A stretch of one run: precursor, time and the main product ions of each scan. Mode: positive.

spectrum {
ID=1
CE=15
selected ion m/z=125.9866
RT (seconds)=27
105.182: 0.500 | 106.259: 0.533 |
110.384: 1.000 | 111.973: 0.500 |
113.983: 0.566 | 121.128: 0.652 |
121.469: 0.800
}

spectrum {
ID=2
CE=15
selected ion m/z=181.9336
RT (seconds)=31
105.050: 1.000 | 116.983: 0.614 |
124.052: 0.737 | 126.089: 0.421 |
134.041: 0.333 | 156.960: 0.438 |
157.821: 0.333 | 160.797: 0.386 |
170.863: 0.368 | 170.987: 0.489
}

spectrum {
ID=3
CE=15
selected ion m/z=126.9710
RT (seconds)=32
112.965: 1.000
}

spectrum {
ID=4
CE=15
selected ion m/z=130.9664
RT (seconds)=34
104.051: 0.883 | 112.918: 0.846 |
120.511: 1.000
}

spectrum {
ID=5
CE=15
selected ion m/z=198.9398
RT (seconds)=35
108.959: 0.284 | 108.962: 1.000 |
109.965: 0.303 | 112.924: 0.525 |
115.074: 0.281 | 118.963: 0.283 |
122.123: 0.404 | 128.969: 0.221 |
130.935: 0.222 | 138.955: 0.393 |
140.914: 0.363 | 140.919: 0.277 |
140.971: 0.242 | 144.927: 0.232 |
146.979: 0.242 | 154.933: 0.343 |
158.930: 0.283 | 182.930: 0.202
}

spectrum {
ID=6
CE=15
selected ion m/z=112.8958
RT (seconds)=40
101.589: 1.000
}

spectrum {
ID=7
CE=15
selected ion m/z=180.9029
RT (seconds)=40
110.058: 1.000 | 134.035: 0.294 |
136.823: 0.333 | 137.041: 0.471
}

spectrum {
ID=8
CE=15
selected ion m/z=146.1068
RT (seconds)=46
102.054: 0.077 | 103.059: 0.230 |
128.073: 0.115 | 132.138: 0.129 |
146.107: 1.000
}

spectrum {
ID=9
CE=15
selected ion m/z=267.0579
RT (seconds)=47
110.072: 0.565 | 115.927: 0.071 |
119.036: 0.156 | 122.024: 0.584 |
122.072: 0.148 | 124.086: 0.104 |
130.889: 0.063 | 136.062: 1.000 |
137.058: 0.062 | 137.063: 0.107 |
139.050: 0.128 | 156.080: 0.152 |
161.067: 0.125 | 162.071: 0.067 |
164.072: 0.062 | 172.113: 0.095 |
192.095: 0.091 | 267.059: 0.213
}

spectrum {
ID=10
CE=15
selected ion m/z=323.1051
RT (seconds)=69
105.034: 0.130 | 107.050: 0.362 |
108.051: 0.088 | 112.993: 0.071 |
122.057: 0.126 | 133.029: 0.089 |
138.018: 0.095 | 139.956: 0.073 |
150.056: 0.109 | 166.050: 0.096 |
176.034: 0.121 | 189.070: 1.000 |
190.074: 0.129 | 191.066: 0.073 |
194.045: 0.098 | 195.048: 0.084 |
203.084: 0.077 | 243.110: 0.229
}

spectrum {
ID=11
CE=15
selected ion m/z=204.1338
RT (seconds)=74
104.940: 0.455 | 109.995: 0.515 |
117.056: 0.576 | 123.003: 0.667 |
131.059: 0.788 | 132.969: 0.667 |
135.093: 0.515 | 138.962: 0.849 |
140.953: 1.000 | 146.060: 0.879 |
151.053: 0.510 | 152.067: 0.424 |
157.072: 0.877 | 158.130: 0.485 |
160.042: 0.576 | 160.079: 0.515 |
170.060: 0.515 | 189.063: 0.727
}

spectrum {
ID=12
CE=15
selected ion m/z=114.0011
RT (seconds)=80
114.067: 1.000
}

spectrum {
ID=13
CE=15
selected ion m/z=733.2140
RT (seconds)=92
114.001: 1.000 | 114.037: 0.059 |
115.004: 0.134 | 115.997: 0.218 |
134.060: 0.153 | 137.006: 0.062 |
160.042: 0.146 | 165.066: 0.096 |
208.042: 0.397 | 210.040: 0.095 |
211.071: 0.150 | 212.075: 0.071 |
234.020: 0.109 | 321.091: 0.085 |
322.092: 0.067 | 349.084: 0.429 |
350.087: 0.327 | 351.082: 0.145
}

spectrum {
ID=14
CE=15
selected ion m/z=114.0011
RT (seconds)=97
114.000: 0.280 | 114.035: 1.000
}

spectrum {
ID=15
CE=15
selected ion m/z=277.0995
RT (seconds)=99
107.049: 0.581 | 133.010: 0.159 |
133.052: 0.251 | 134.064: 0.147 |
137.005: 1.000 | 139.085: 0.139 |
146.061: 0.373 | 158.071: 0.205 |
162.052: 0.143 | 163.024: 0.136 |
178.032: 0.159 | 190.072: 0.146 |
198.092: 0.130 | 201.044: 0.193 |
216.103: 0.720 | 220.084: 0.153 |
229.098: 0.230 | 230.083: 0.134
}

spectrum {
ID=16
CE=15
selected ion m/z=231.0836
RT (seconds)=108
102.050: 0.019 | 103.924: 0.021 |
105.034: 0.018 | 106.049: 0.019 |
116.049: 0.018 | 119.049: 0.022 |
121.051: 0.018 | 126.094: 0.026 |
126.915: 0.018 | 137.004: 0.018 |
137.009: 0.025 | 172.041: 0.019 |
173.078: 0.085 | 184.985: 0.025 |
187.874: 0.018 | 188.103: 0.032 |
188.773: 0.025 | 231.083: 1.000
}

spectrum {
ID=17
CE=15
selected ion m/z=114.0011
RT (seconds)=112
113.028: 0.896 | 113.057: 1.000
}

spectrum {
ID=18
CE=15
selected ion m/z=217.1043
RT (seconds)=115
106.028: 0.461 | 110.059: 0.590 |
115.053: 0.705 | 118.066: 1.000 |
129.071: 0.551 | 132.049: 0.667 |
148.968: 0.524 | 148.973: 0.596 |
149.105: 0.513 | 158.096: 0.654 |
160.100: 0.526 | 171.093: 0.539 |
172.159: 0.436 | 174.090: 0.449 |
178.078: 0.479 | 190.084: 0.731 |
200.070: 0.449 | 202.082: 0.590
}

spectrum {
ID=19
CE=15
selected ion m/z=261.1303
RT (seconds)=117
109.063: 0.006 | 121.065: 0.007 |
130.051: 0.008 | 132.103: 0.005 |
152.110: 0.006 | 175.089: 0.005 |
218.120: 0.007 | 239.847: 0.005 |
261.130: 1.000
}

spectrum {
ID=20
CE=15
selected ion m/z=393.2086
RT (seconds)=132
393.209: 1.000 | 393.291: 0.023
}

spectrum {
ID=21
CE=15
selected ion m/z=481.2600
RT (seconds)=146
481.260: 1.000 | 481.351: 0.021
}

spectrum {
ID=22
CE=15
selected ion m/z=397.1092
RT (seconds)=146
221.078: 1.000 | 222.081: 0.096 |
223.083: 0.015 | 397.109: 0.219
}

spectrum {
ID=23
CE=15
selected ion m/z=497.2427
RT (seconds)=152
307.159: 0.014 | 323.218: 0.025 |
437.230: 0.029 | 437.241: 0.017 |
438.237: 0.667 | 439.241: 0.223 |
497.245: 1.000
}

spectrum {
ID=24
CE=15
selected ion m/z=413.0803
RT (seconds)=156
107.085: 0.214 | 114.999: 0.271 |
119.001: 0.245 | 121.097: 0.214 |
135.041: 0.483 | 161.954: 0.316 |
184.081: 0.219 | 189.086: 0.210 |
189.093: 0.341 | 190.095: 1.000 |
191.001: 0.286 | 222.051: 0.462 |
237.074: 0.708 | 239.112: 0.224 |
245.101: 0.224 | 248.103: 0.224 |
282.295: 0.209 | 392.775: 0.240
}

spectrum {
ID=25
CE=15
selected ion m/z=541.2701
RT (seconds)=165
130.064: 0.569 | 141.016: 0.550 |
190.049: 0.604 | 213.043: 0.826 |
254.078: 0.921 | 260.951: 0.881 |
261.079: 0.569 | 290.091: 0.624 |
301.115: 0.752 | 306.125: 0.624 |
312.068: 0.752 | 333.093: 0.550 |
360.101: 0.606 | 367.116: 0.642 |
368.081: 0.918 | 482.263: 0.771 |
508.156: 0.532 | 541.270: 1.000
}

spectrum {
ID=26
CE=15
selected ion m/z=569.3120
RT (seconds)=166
569.312: 1.000
}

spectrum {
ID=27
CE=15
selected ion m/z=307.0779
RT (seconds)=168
118.066: 0.108 | 131.084: 0.080 |
144.995: 0.081 | 147.009: 0.106 |
147.961: 0.143 | 147.983: 0.777 |
157.992: 0.962 | 163.007: 1.000 |
165.994: 0.085 | 172.006: 0.660 |
173.013: 0.126 | 175.978: 0.095 |
181.017: 0.089 | 188.002: 0.113 |
203.974: 0.127 | 226.968: 0.110 |
234.004: 0.099 | 249.973: 0.115
}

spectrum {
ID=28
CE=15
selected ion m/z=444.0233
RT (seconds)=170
121.029: 0.130 | 176.963: 0.458 |
176.987: 0.125 | 192.958: 0.163 |
203.974: 0.994 | 204.980: 0.149 |
221.984: 0.142 | 242.003: 0.134 |
249.979: 0.167 | 267.980: 0.157 |
279.006: 0.127 | 312.978: 0.302 |
323.994: 1.000 | 324.998: 0.228 |
340.997: 0.322 | 343.012: 0.116 |
368.991: 0.148 | 387.002: 0.187
}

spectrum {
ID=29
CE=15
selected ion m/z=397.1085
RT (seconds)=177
149.132: 0.402 | 151.040: 0.235 |
176.966: 0.362 | 177.093: 0.248 |
188.016: 0.389 | 195.998: 0.261 |
203.110: 0.241 | 213.021: 0.261 |
221.078: 1.000 | 222.083: 0.241 |
223.139: 0.276 | 236.083: 0.308 |
251.106: 0.490 | 265.043: 0.402 |
311.149: 0.322 | 322.964: 0.382 |
338.141: 0.268 | 397.112: 0.422
}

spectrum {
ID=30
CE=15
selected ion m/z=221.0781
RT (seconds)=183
107.048: 0.452 | 108.971: 0.714 |
121.029: 1.000 | 132.903: 0.452 |
135.011: 0.452 | 138.965: 0.452 |
142.035: 0.452 | 145.067: 0.619 |
147.119: 0.929 | 148.100: 0.690 |
150.122: 0.471 | 151.925: 0.665 |
163.151: 0.929 | 164.079: 0.452 |
175.121: 0.475 | 176.157: 0.452 |
191.035: 0.452 | 208.066: 0.452
}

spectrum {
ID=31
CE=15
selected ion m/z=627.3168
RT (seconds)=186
274.142: 0.009 | 569.312: 0.264 |
570.315: 0.063 | 571.317: 0.014 |
627.317: 1.000
}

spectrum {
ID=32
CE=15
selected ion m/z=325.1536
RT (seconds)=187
117.071: 0.683 | 128.052: 0.582 |
131.085: 0.463 | 132.972: 0.448 |
142.135: 0.776 | 146.001: 0.522 |
147.982: 1.000 | 155.066: 0.448 |
181.053: 0.491 | 192.056: 0.478 |
193.102: 0.463 | 209.869: 0.507 |
227.144: 0.687 | 241.160: 0.672 |
248.134: 0.478 | 256.274: 0.537 |
280.147: 0.776 | 301.123: 0.582
}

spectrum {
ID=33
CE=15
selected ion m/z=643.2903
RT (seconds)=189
135.079: 0.028 | 248.138: 0.046 |
303.962: 0.039 | 306.055: 0.025 |
327.030: 0.048 | 327.963: 0.036 |
329.037: 0.033 | 348.094: 0.036 |
371.062: 0.030 | 401.456: 0.051 |
428.443: 0.039 | 446.350: 0.029 |
457.965: 0.034 | 559.613: 0.030 |
597.378: 0.035 | 604.616: 0.039 |
606.310: 0.030 | 643.288: 1.000
}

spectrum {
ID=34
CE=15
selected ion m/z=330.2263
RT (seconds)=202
107.047: 0.278 | 132.903: 0.278 |
139.023: 0.271 | 139.112: 0.205 |
147.982: 0.351 | 148.994: 0.192 |
163.039: 0.224 | 169.106: 0.331 |
172.072: 0.219 | 179.083: 0.205 |
199.109: 0.285 | 237.045: 0.199 |
237.992: 0.219 | 242.732: 1.000 |
270.146: 0.927 | 271.156: 0.628 |
319.022: 0.232 | 330.229: 0.223
}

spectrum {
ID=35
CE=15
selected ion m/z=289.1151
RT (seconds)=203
103.054: 0.504 | 120.974: 0.477 |
146.061: 0.523 | 154.932: 0.495 |
158.200: 0.422 | 159.006: 0.596 |
160.053: 0.807 | 160.830: 0.440 |
176.826: 0.587 | 188.099: 0.468 |
201.098: 0.461 | 205.015: 0.569 |
225.083: 0.440 | 238.927: 0.514 |
243.079: 0.523 | 243.116: 0.504 |
277.715: 0.532 | 289.117: 1.000
}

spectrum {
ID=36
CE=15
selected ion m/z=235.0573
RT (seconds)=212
107.048: 0.388 | 133.910: 1.000 |
149.908: 0.520 | 151.914: 0.364 |
152.904: 0.335 | 153.911: 0.351 |
154.900: 0.428 | 159.015: 0.428 |
160.991: 0.436 | 161.058: 0.480 |
174.029: 0.442 | 174.093: 0.364 |
177.125: 0.468 | 185.930: 0.545 |
189.073: 0.480 | 192.976: 0.571 |
219.148: 0.377 | 220.038: 0.559
}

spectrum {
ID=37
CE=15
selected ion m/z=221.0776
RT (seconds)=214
110.106: 0.545 | 118.064: 0.458 |
119.083: 0.479 | 133.911: 0.370 |
134.892: 0.349 | 134.913: 0.523 |
135.045: 0.719 | 137.071: 0.392 |
138.965: 0.697 | 139.956: 0.673 |
147.043: 0.479 | 147.107: 0.458 |
153.025: 0.610 | 153.058: 0.436 |
157.056: 0.588 | 163.042: 1.000 |
178.079: 0.370 | 190.063: 0.610
}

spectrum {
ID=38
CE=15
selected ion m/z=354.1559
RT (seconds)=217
115.957: 0.510 | 129.066: 0.449 |
132.907: 0.980 | 135.026: 0.588 |
135.117: 0.706 | 142.032: 0.627 |
147.982: 0.980 | 167.988: 0.412 |
191.054: 0.667 | 197.093: 1.000 |
214.908: 0.569 | 220.117: 0.706 |
230.995: 0.431 | 238.090: 0.431 |
240.077: 0.569 | 243.846: 0.431 |
250.070: 0.608 | 336.177: 0.765
}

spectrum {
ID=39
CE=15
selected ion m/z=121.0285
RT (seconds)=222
121.031: 1.000
}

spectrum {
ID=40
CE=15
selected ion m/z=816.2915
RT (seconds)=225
159.116: 0.014 | 261.077: 0.014 |
303.089: 0.010 | 341.131: 0.012 |
359.077: 0.010 | 363.141: 0.020 |
400.131: 0.011 | 403.125: 0.010 |
403.137: 0.019 | 421.145: 1.000
}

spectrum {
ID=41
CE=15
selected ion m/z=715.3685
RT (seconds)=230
131.047: 0.759 | 211.065: 0.481 |
213.922: 0.758 | 232.106: 0.519 |
334.019: 0.500 | 382.969: 0.481 |
423.076: 0.667 | 427.050: 0.981 |
447.057: 0.463 | 459.983: 0.796 |
465.104: 0.759 | 486.963: 0.463 |
496.046: 0.593 | 509.126: 0.667 |
513.034: 0.500 | 515.516: 0.463 |
633.112: 0.519 | 636.022: 1.000
}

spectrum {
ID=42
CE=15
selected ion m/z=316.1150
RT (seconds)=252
101.849: 0.197 | 118.077: 0.270 |
152.111: 0.171 | 157.033: 0.467 |
175.139: 0.136 | 185.061: 0.188 |
193.990: 0.139 | 197.206: 0.145 |
213.057: 0.217 | 229.054: 1.000 |
230.059: 0.154 | 256.997: 0.180 |
257.051: 0.419 | 273.083: 0.148 |
275.059: 0.252 | 275.066: 0.174 |
293.029: 0.171 | 316.116: 0.989
}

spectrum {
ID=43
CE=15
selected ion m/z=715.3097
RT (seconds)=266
245.114: 0.795 | 255.016: 0.615 |
257.918: 0.615 | 292.043: 0.872 |
319.239: 0.718 | 369.144: 0.667 |
397.140: 0.846 | 400.131: 1.000 |
448.024: 0.795 | 464.950: 0.692 |
472.993: 0.820 | 496.148: 0.564 |
502.249: 0.615 | 503.263: 0.667 |
539.263: 0.974 | 540.149: 0.641 |
634.886: 0.590 | 639.322: 0.718
}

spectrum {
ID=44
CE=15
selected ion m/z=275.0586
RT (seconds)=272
117.895: 0.542 | 123.042: 0.383 |
132.904: 0.495 | 133.913: 0.458 |
134.990: 0.430 | 148.116: 0.514 |
151.924: 0.486 | 174.010: 0.443 |
175.023: 0.383 | 190.927: 0.417 |
201.045: 1.000 | 216.109: 0.467 |
229.049: 0.392 | 229.057: 0.655 |
231.070: 0.523 | 240.080: 0.551 |
250.980: 0.411 | 275.059: 0.868
}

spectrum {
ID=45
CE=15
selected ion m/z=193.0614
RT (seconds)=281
107.085: 0.367 | 117.067: 0.177 |
138.960: 0.190 | 148.017: 0.390 |
151.040: 1.000 | 166.075: 0.253 |
175.005: 0.279 | 177.918: 0.240 |
180.061: 0.253
}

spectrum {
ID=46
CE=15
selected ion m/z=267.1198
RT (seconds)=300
108.078: 0.483 | 115.054: 0.233 |
128.031: 0.340 | 133.100: 0.326 |
133.105: 0.249 | 134.036: 0.385 |
149.061: 0.565 | 152.041: 0.260 |
153.018: 0.260 | 162.092: 0.233 |
165.070: 0.313 | 169.102: 0.295 |
192.965: 0.313 | 220.224: 0.277 |
229.055: 0.277 | 239.075: 0.250 |
267.116: 1.000 | 267.123: 0.683
}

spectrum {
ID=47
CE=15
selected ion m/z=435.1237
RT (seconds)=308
128.995: 0.215 | 181.869: 0.176 |
211.000: 0.198 | 249.839: 0.288 |
259.090: 0.344 | 279.714: 0.172 |
291.722: 0.181 | 303.091: 0.202 |
325.100: 0.202 | 326.996: 0.181 |
346.409: 0.172 | 355.107: 0.196 |
355.116: 0.168 | 356.110: 0.228 |
370.902: 0.245 | 391.968: 0.176 |
435.119: 0.794 | 435.129: 1.000
}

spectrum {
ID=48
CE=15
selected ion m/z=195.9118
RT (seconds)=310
120.950: 0.581 | 120.958: 1.000 |
122.948: 0.695 | 138.966: 0.528 |
139.964: 0.635 | 151.072: 0.417 |
153.056: 0.464 | 154.062: 0.444
}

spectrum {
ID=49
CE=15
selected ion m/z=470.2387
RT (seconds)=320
107.088: 0.158 | 195.069: 0.141 |
204.138: 0.134 | 219.154: 0.212 |
220.809: 0.138 | 220.894: 0.148 |
229.054: 0.134 | 289.860: 0.208 |
297.162: 0.192 | 306.358: 0.195 |
354.919: 0.185 | 361.143: 0.145 |
410.289: 0.165 | 411.190: 0.145 |
418.781: 0.165 | 462.085: 0.161 |
470.235: 1.000 | 470.244: 0.778
}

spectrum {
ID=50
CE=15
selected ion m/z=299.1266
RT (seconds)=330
105.071: 1.000 | 111.958: 0.796 |
115.055: 0.678 | 129.973: 0.458 |
141.070: 0.729 | 146.102: 0.796 |
153.072: 0.610 | 155.013: 0.813 |
155.089: 0.905 | 165.070: 0.644 |
177.054: 0.966 | 182.099: 0.932 |
187.009: 0.542 | 198.998: 0.551 |
202.081: 0.508 | 217.102: 0.729 |
219.013: 0.475 | 242.996: 0.627
}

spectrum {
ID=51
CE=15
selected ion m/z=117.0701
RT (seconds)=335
116.057: 1.000
}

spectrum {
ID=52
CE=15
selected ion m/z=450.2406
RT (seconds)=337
106.146: 0.045 | 119.086: 0.040 |
131.088: 0.071 | 140.852: 0.055 |
214.048: 0.069 | 216.995: 0.052 |
238.118: 0.063 | 244.008: 0.038 |
275.161: 0.048 | 276.169: 0.042 |
297.224: 0.069 | 304.100: 0.049 |
317.883: 0.052 | 329.110: 0.043 |
344.197: 0.056 | 397.428: 0.040 |
447.954: 0.046 | 450.241: 1.000
}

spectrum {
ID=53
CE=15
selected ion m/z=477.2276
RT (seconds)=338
153.018: 1.000 | 174.130: 0.570 |
197.107: 0.347 | 221.800: 0.535 |
233.084: 0.453 | 243.028: 0.360 |
285.076: 0.593 | 285.118: 0.419 |
291.072: 0.337 | 301.154: 0.407 |
303.079: 0.372 | 326.759: 0.512 |
350.883: 0.407 | 376.044: 0.407 |
407.070: 0.349 | 431.195: 0.477 |
473.468: 0.500 | 477.230: 0.930
}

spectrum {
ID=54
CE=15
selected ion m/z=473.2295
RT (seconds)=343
227.986: 0.051 | 253.998: 0.045 |
263.984: 0.048 | 298.140: 1.000 |
299.144: 0.163 | 301.162: 0.041 |
307.986: 0.048 | 308.974: 0.055 |
309.986: 0.043 | 324.979: 0.045 |
335.985: 0.051 | 337.986: 0.221 |
339.965: 0.051 | 353.996: 0.046 |
354.989: 0.121 | 355.994: 0.544 |
356.002: 0.315 | 471.448: 0.052
}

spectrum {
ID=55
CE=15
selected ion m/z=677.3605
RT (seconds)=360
167.052: 0.012 | 219.771: 0.015 |
352.184: 0.014 | 389.025: 0.014 |
398.857: 0.012 | 404.499: 0.013 |
415.179: 0.019 | 511.255: 0.014 |
515.880: 0.012 | 531.500: 0.016 |
544.327: 0.012 | 582.476: 0.018 |
625.333: 0.011 | 631.766: 0.014 |
640.927: 0.012 | 655.406: 0.014 |
664.033: 0.012 | 677.361: 1.000
}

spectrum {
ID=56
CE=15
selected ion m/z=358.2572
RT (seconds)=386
105.074: 0.539 | 135.115: 0.396 |
161.137: 0.418 | 164.144: 0.299 |
165.066: 0.291 | 167.066: 0.265 |
169.083: 0.257 | 184.071: 0.265 |
185.128: 0.633 | 206.095: 0.282 |
211.150: 0.265 | 216.021: 0.274 |
220.055: 0.308 | 265.127: 0.316 |
275.126: 0.308 | 318.035: 0.248 |
318.241: 0.316 | 358.260: 1.000
}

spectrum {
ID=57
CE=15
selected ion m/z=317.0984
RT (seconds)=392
107.086: 0.871 | 109.102: 0.436 |
110.976: 1.000 | 117.073: 0.584 |
133.095: 0.465 | 145.104: 0.829 |
159.117: 0.376 | 162.063: 0.485 |
185.132: 0.485 | 199.876: 0.446 |
205.090: 0.703 | 209.133: 0.406 |
211.149: 0.382 | 212.165: 0.436 |
229.198: 0.386 | 231.092: 0.693 |
241.111: 0.584 | 256.221: 0.396
}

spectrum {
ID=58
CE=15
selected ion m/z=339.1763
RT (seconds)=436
112.990: 0.711 | 119.085: 0.620 |
128.062: 0.667 | 137.086: 0.956 |
163.135: 0.489 | 168.095: 0.911 |
173.134: 0.822 | 181.065: 0.444 |
191.065: 0.578 | 193.155: 0.533 |
200.127: 0.622 | 209.119: 0.711 |
209.128: 0.533 | 214.921: 0.533 |
215.132: 0.444 | 220.831: 1.000 |
225.160: 0.533 | 320.939: 0.511
}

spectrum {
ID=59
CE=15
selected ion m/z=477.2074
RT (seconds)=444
106.029: 0.104 | 118.068: 0.107 |
123.057: 0.316 | 132.835: 0.111 |
158.044: 0.107 | 215.001: 0.119 |
217.159: 0.229 | 248.058: 0.122 |
255.852: 0.119 | 301.172: 0.115 |
304.225: 0.207 | 312.195: 0.133 |
347.233: 0.163 | 376.750: 0.107 |
397.200: 0.148 | 438.298: 0.789 |
439.298: 0.440 | 477.208: 1.000
}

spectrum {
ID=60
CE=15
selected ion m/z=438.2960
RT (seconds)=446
107.087: 0.480 | 131.020: 0.304 |
137.095: 0.274 | 145.169: 0.363 |
183.115: 0.265 | 203.177: 0.333 |
210.034: 0.255 | 215.116: 0.304 |
217.089: 0.520 | 219.835: 0.294 |
239.160: 0.294 | 249.171: 0.265 |
334.973: 0.265 | 374.392: 0.373 |
375.097: 0.284 | 412.360: 0.323 |
419.241: 0.451 | 438.293: 1.000
}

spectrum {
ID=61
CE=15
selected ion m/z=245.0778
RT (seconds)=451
107.048: 0.481 | 117.958: 0.259 |
131.000: 0.259 | 131.088: 1.000 |
135.934: 0.315 | 149.923: 0.333 |
161.105: 0.519 | 163.067: 0.278 |
181.097: 0.389 | 182.208: 0.345 |
184.066: 0.352 | 189.032: 0.519 |
195.014: 0.407 | 234.274: 0.500
}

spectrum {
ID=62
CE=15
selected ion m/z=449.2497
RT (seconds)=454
182.902: 0.064 | 185.045: 0.052 |
221.050: 0.072 | 243.029: 0.062 |
244.202: 0.044 | 296.807: 0.047 |
298.104: 0.049 | 324.129: 0.046 |
337.024: 0.114 | 338.662: 0.052 |
346.003: 0.077 | 347.141: 0.075 |
349.167: 0.046 | 369.749: 0.054 |
391.251: 0.049 | 431.232: 0.067 |
432.240: 0.114 | 449.248: 1.000
}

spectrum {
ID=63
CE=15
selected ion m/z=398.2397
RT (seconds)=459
398.240: 1.000
}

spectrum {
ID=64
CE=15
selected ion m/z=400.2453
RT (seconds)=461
130.068: 0.133 | 136.991: 0.079 |
146.103: 0.096 | 175.006: 0.071 |
189.168: 0.067 | 190.089: 0.113 |
224.029: 0.092 | 241.199: 0.083 |
253.887: 0.083 | 257.063: 0.079 |
297.173: 0.108 | 326.106: 0.113 |
331.147: 0.092 | 343.728: 0.067 |
350.429: 0.113 | 396.289: 0.079 |
398.238: 0.083 | 400.246: 1.000
}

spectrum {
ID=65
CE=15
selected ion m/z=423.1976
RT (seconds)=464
130.141: 0.444 | 161.933: 0.667 |
164.051: 0.426 | 168.095: 0.556 |
179.898: 0.352 | 186.090: 0.796 |
205.050: 0.426 | 223.060: 0.389 |
241.051: 0.463 | 288.916: 0.370 |
294.831: 0.556 | 342.836: 0.426 |
355.190: 0.926 | 365.802: 0.407 |
385.246: 0.370 | 385.271: 0.426 |
398.236: 0.537 | 423.194: 1.000
}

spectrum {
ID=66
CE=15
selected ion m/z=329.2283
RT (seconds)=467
164.107: 0.136 | 178.099: 0.124 |
209.874: 0.142 | 210.072: 0.124 |
268.261: 0.087 | 271.114: 0.155 |
275.059: 0.229 | 329.230: 1.000
}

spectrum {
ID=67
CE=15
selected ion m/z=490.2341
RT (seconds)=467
138.056: 0.861 | 162.989: 0.417 |
163.000: 0.528 | 182.158: 0.556 |
194.913: 0.608 | 208.949: 0.750 |
210.978: 0.861 | 211.064: 0.444 |
229.071: 0.944 | 235.022: 0.417 |
241.915: 0.526 | 273.147: 0.417 |
273.847: 0.583 | 282.996: 0.583 |
347.180: 1.000 | 392.051: 0.944 |
412.862: 0.667 | 447.404: 0.556
}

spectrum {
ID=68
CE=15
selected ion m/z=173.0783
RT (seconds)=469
105.069: 0.475 | 133.064: 0.475 |
142.054: 0.350 | 144.081: 1.000 |
158.097: 0.375
}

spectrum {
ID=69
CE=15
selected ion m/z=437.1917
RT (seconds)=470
159.114: 0.011 | 210.760: 0.014 |
221.199: 0.019 | 243.912: 0.015 |
243.950: 0.013 | 245.104: 0.019 |
260.169: 0.012 | 285.158: 0.014 |
292.679: 0.011 | 303.119: 0.012 |
307.927: 0.011 | 337.065: 0.013 |
339.103: 0.014 | 393.192: 0.015 |
393.242: 0.012 | 408.936: 0.012 |
432.456: 0.018 | 437.192: 1.000
}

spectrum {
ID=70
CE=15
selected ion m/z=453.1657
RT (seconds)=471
122.106: 0.092 | 137.981: 0.092 |
159.898: 0.095 | 163.886: 0.108 |
172.964: 0.117 | 198.907: 0.117 |
203.847: 0.088 | 220.904: 0.108 |
229.744: 0.083 | 300.907: 0.171 |
321.787: 0.121 | 348.708: 0.300 |
387.935: 0.146 | 394.218: 0.083 |
396.999: 0.100 | 426.287: 0.117 |
446.744: 0.092 | 453.164: 1.000
}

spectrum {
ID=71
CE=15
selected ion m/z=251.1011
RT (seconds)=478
109.134: 0.236 | 137.993: 0.184 |
143.034: 0.174 | 155.880: 0.160 |
158.196: 0.311 | 159.915: 0.184 |
167.966: 0.160 | 173.129: 0.189 |
173.983: 0.217 | 192.045: 0.217 |
195.192: 0.193 | 205.950: 0.297 |
206.778: 0.160 | 207.844: 0.193 |
219.168: 0.236 | 219.984: 0.184 |
243.733: 0.170 | 251.101: 1.000
}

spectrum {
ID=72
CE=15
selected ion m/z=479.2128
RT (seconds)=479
105.069: 0.017 | 122.125: 0.014 |
133.105: 0.021 | 149.099: 0.071 |
250.184: 0.014 | 251.102: 1.000 |
252.104: 0.042 | 254.908: 0.014 |
265.251: 0.017 | 344.753: 0.018 |
370.653: 0.014 | 375.365: 0.015 |
425.003: 0.013 | 444.820: 0.022 |
466.998: 0.013 | 470.414: 0.015 |
474.751: 0.017 | 475.371: 0.015
}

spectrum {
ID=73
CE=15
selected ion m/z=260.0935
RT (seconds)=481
106.067: 0.520 | 117.070: 0.631 |
121.077: 1.000 | 136.931: 0.668 |
145.101: 0.668 | 177.000: 0.557 |
178.963: 0.557 | 220.077: 0.854
}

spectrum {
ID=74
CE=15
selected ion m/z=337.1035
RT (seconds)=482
114.012: 0.076 | 119.043: 0.086 |
127.923: 0.066 | 137.948: 0.095 |
182.231: 0.092 | 200.257: 0.097 |
207.848: 0.066 | 208.076: 0.099 |
234.189: 0.070 | 240.257: 0.066 |
244.882: 0.074 | 245.888: 0.148 |
274.218: 0.088 | 286.965: 0.148 |
289.220: 0.066 | 293.021: 0.086 |
315.082: 0.103 | 337.101: 1.000
}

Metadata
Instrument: Waters SYNAPT G2-S
